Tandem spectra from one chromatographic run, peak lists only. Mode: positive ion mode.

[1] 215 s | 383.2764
mz,Relative intensity
383.2767,100
337.0814,13
309.0863,11
84.0812,11
116.0710,8
70.0659,7
295.1383,7
134.0585,5
281.7057,5
63.9617,5
50.0317,4

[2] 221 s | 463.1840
mz,Relative intensity
463.1813,100
350.1318,10
84.0814,8
116.0710,7
70.0659,6
86.0970,6
120.0811,5
456.0719,5
454.1069,5
60.9315,4
54.9342,4
83.9148,4
58.0857,3

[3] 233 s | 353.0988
mz,Relative intensity
353.0992,100
116.0703,7
131.0431,7
144.9334,6
83.8777,6
71.0605,6
63.9510,6

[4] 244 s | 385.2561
mz,Relative intensity
385.2540,100
121.9825,5
64.1735,5
78.6357,4
121.3716,4
60.3257,4

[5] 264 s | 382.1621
mz,Relative intensity
382.1620,100
133.8378,4
90.1106,3
59.0822,2
54.0598,2

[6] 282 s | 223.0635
mz,Relative intensity
199.9965,100
223.0630,87
176.9806,62
219.7475,31

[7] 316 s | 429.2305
mz,Relative intensity
429.2291,100
92.9762,45
411.3611,44
74.9629,38

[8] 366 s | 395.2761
mz,Relative intensity
395.2774,100
187.1480,19
145.1013,16
173.1325,14
161.1324,12
95.0860,11
119.0855,11
377.3184,10
135.1170,9
321.0211,9
343.0783,9
147.1167,9
177.1647,9
175.1487,9

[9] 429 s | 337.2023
mz,Relative intensity
337.2020,100
306.3826,18
173.8782,15
284.3283,15
265.7747,14

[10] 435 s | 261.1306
mz,Relative intensity
261.1307,100
243.2111,12
121.1014,11
81.0703,7
93.0704,7
75.0829,7
169.8263,6
195.9783,5
138.0744,5

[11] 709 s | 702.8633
mz,Relative intensity
226.9511,100
158.9639,46
90.9771,40
362.9252,15
120.9021,4
386.7137,4

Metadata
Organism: Rattus norvegicus
Instrument: Q Exactive
Treatment: control diet
Time: time point 1
Latitude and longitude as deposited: 42.06 N, 87.67 W
Material: feces
Method: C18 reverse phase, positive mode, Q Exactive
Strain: Sprague Dawley
Extract: methanol-water methanol-water (1:1)
Project: ONR Primary - Stool and Plasma
Accession: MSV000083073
